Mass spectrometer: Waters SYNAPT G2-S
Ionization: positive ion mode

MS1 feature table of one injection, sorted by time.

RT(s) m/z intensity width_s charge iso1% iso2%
620 782.0463 9.9e2 45 - - -
620 759.6574 8.1e2 29 - - -
620 758.4453 7.7e2 29 - - -
620 795.5735 6.6e2 25 - - -
620 747.5003 5.5e2 40 - - -
620 794.4932 5.4e2 48 - - -
620 421.1433 3.4e2 28 - - -
624 828.5386 2.5e3 25 - - -
624 788.5077 1.7e3 37 - - -
624 731.6042 6.2e2 33 - - -
624 185.1143 5.9e2 57 - - -
624 786.5193 4.8e2 53 - - -
628 815.5532 1.9e3 17 - - -
628 836.5336 1.9e3 20 1 59 -
628 760.4853 1.9e3 33 - - -
628 125.0823 1.5e3 222 - - -
628 837.5542 6.2e2 25 - - -
632 788.5297 2.6e3 28 1 51 -
632 703.5706 1.6e3 32 1 39 -
632 762.5005 1.1e3 81 - - -
632 285.2201 1.1e3 17 - - -
632 774.6089 8.3e2 33 - - -
632 734.5560 6.5e2 28 - - -
632 813.5209 5.0e2 28 - - -
632 162.1018 3.2e2 53 - - -
637 774.5242 1.4e3 20 1 44 -
637 806.5148 1.2e3 49 - - -
637 799.5153 1.1e3 17 - - -
637 806.4943 7.6e2 28 - - -
637 821.5058 7.5e2 37 - - -
637 834.5382 6.3e2 48 - - -
637 823.5949 5.7e2 62 - - -
637 273.0945 5.4e2 25 - - -
637 704.5654 5.3e2 25 - - -
637 811.4935 4.3e2 32 - - -
640 799.5396 1.2e3 40 - - -
640 819.5711 9.1e2 37 - - -
644 834.5233 8.9e2 24 - - -
644 775.6095 7.7e2 32 - - -
644 745.5420 6.8e2 33 - - -
644 315.1774 5.1e2 85 - - -
644 763.4695 5.1e2 28 - - -
644 841.6543 2.8e2 20 - - -
648 413.2641 1.5e3 32 - - -
648 826.5333 7.9e2 20 - - -
648 774.5106 7.7e2 25 - - -
648 819.0652 4.8e2 16 2 134 -
652 638.5683 2.0e3 16 - - -
652 794.6019 1.5e3 23 1 42 -
652 337.2727 1.2e3 13 - - -
652 775.5986 1.0e3 57 - - -
652 361.1457 5.2e2 53 - - -
657 800.6107 2.0e3 63 1 64 -
657 840.5658 1.4e3 48 - - -
657 833.5701 8.0e2 25 - - -
660 659.4915 2.4e3 45 1 51 -
660 816.5777 2.0e3 33 1 79 -
660 820.5404 1.5e3 24 1 61 -
660 628.5973 1.4e3 17 - - -
660 811.5895 1.1e3 37 - - -
660 810.4940 8.8e2 20 - - -
660 261.1092 6.9e2 65 - - -
665 756.5500 2.0e3 33 - - -
665 798.5482 6.5e2 33 - - -
665 365.1336 6.4e2 65 - - -
665 832.5909 5.3e2 20 - - -
669 825.5286 2.2e3 20 - - -
669 806.4940 1.1e3 20 - - -
669 740.5083 1.1e3 28 - - -
669 763.5009 9.2e2 25 - - -
669 741.5327 8.0e2 35 - - -
669 111.0915 7.6e2 173 - - -
669 282.2205 4.0e2 121 - - -
669 125.0705 3.7e2 137 - - -
672 441.2950 1.4e3 24 - - -
672 816.5375 1.0e3 73 - - -
672 822.5966 8.6e2 93 - - -
672 786.4861 8.0e2 28 - - -
677 810.5809 9.6e2 32 - - -
677 810.5096 7.2e2 28 - - -
677 768.5870 7.1e2 33 - - -
680 774.5588 1.4e3 37 - - -
680 215.1251 1.3e3 138 - - -
680 179.0634 1.1e3 133 - - -
680 797.5518 6.0e2 28 - - -
680 243.1191 4.8e2 40 - - -
685 830.5071 1.9e3 68 - - -
685 813.5197 8.8e2 32 - - -
685 642.5708 6.7e2 16 - - -
685 805.4865 6.2e2 28 - - -
685 109.0764 5.4e2 36 - - -
685 703.5712 4.5e2 68 - - -
685 629.4314 2.9e2 20 - - -
689 746.6011 1.4e3 85 - - -
689 173.0782 1.3e3 141 - - -
689 123.0917 1.2e3 145 - - -
689 823.5537 8.6e2 20 - - -
689 752.5201 8.0e2 33 - - -
689 138.1028 7.9e2 56 - - -
689 837.5159 7.5e2 64 - - -
689 743.5304 7.1e2 28 - - -
689 576.5674 6.7e2 16 - - -
689 213.1457 5.8e2 25 - - -
689 150.1029 5.8e2 23 - - -
689 845.5490 5.5e2 25 - - -
689 816.4976 5.2e2 32 - - -
689 230.1419 4.9e2 40 - - -
689 717.4954 4.4e2 20 - - -
689 273.0944 4.3e2 69 - - -
689 245.0984 4.3e2 53 - - -
689 136.0217 4.3e2 71 - - -
693 217.1040 1.9e3 133 - - -
693 822.5662 1.5e3 25 - - -
693 651.5321 1.3e3 48 1 46 -
693 843.5211 9.4e2 45 - - -
693 828.4818 6.2e2 33 - - -
693 332.3303 4.1e2 69 - - -
693 130.0652 3.7e2 121 - - -
693 840.6389 3.6e2 40 - - -
693 301.1616 3.6e2 20 - - -
693 231.1208 3.2e2 40 - - -
693 405.1698 3.1e2 23 - - -
693 801.5904 2.9e2 36 - - -
693 311.2526 2.8e2 33 - - -
697 279.0921 1.9e3 85 - - -
697 798.5639 9.0e2 56 1 26 -
697 520.3472 6.6e2 48 - - -
697 748.5739 4.8e2 48 - - -
697 821.5682 3.3e2 45 - - -
697 233.0781 3.2e2 64 - - -
697 155.1543 2.5e2 16 - - -
700 563.4404 2.3e3 12 - - -
700 790.5228 1.9e3 36 - - -
700 746.5641 1.2e3 28 1 49 -
700 629.4482 1.2e3 15 - - -
700 586.5130 1.2e3 12 - - -
700 800.5225 1.1e3 56 1 56 -
700 770.5524 7.4e2 28 - - -
700 201.0734 4.0e2 81 - - -
700 748.5887 4.0e2 28 - - -
700 817.5008 3.4e2 36 - - -
700 807.5166 3.3e2 40 - - -
705 779.5380 1.7e3 48 - - -
705 666.4912 1.2e3 23 - - -
705 659.3904 1.1e3 25 1 45 -
705 800.6194 1.0e3 20 - - -
705 824.5668 9.6e2 45 - - -
705 844.5453 6.5e2 45 - - -
705 333.0932 5.0e2 80 - - -
705 326.3752 3.9e2 28 - - -
705 784.5375 2.6e2 36 - - -
708 639.4923 2.5e3 20 - - -
708 800.5124 1.6e3 45 1 38 -
708 807.5495 1.1e3 28 - - -
708 762.4933 6.1e2 32 - - -
708 814.5707 5.9e2 23 - - -
708 657.4692 5.2e2 32 - - -
708 421.1454 4.3e2 25 - - -
708 768.4632 4.1e2 28 - - -
708 599.5012 3.7e2 101 - - -
708 705.4977 3.5e2 35 - - -
713 705.4820 2.5e3 16 - - -
713 689.5101 1.9e3 16 - - -
713 793.5414 1.3e3 28 - - -
713 776.5092 9.5e2 20 1 56 -
713 773.5835 8.0e2 77 - - -
713 823.5342 6.8e2 52 - - -
713 816.4835 6.1e2 33 - - -
713 747.5983 5.4e2 51 - - -
713 819.4939 5.1e2 23 - - -
713 835.6056 4.9e2 36 - - -
713 721.5921 2.6e2 64 - - -
717 803.5243 1.5e3 28 - - -
717 776.5173 1.3e3 49 1 38 -
717 837.6084 1.0e3 28 - - -
717 836.5120 8.3e2 16 - - -
717 795.5681 6.8e2 32 - - -
717 792.4898 5.8e2 73 1 67 47
717 163.0978 3.8e2 76 - - -
717 821.5107 3.6e2 20 - - -
717 230.2474 3.2e2 40 - - -
721 836.6097 2.4e3 32 1 44 -
721 679.4657 2.3e3 15 1 52 -
721 840.5671 1.5e3 28 1 53 37
721 754.5222 9.7e2 40 - - -
721 774.5629 9.6e2 33 - - -
721 819.5846 9.2e2 36 1 44 -
721 783.5690 8.7e2 25 - - -
721 800.5704 7.9e2 73 - - -
721 832.5138 5.5e2 48 - - -
721 773.5161 5.1e2 28 - - -
721 791.5203 4.9e2 20 - - -
721 165.1028 4.6e2 25 - - -
721 833.0765 4.3e2 25 - - -
721 152.1180 3.9e2 113 - - -
721 824.5917 3.0e2 36 - - -
721 134.0702 2.9e2 40 - - -
721 216.1254 2.7e2 32 - - -
721 849.6014 2.4e2 28 - - -
725 772.5815 1.7e3 61 - - -
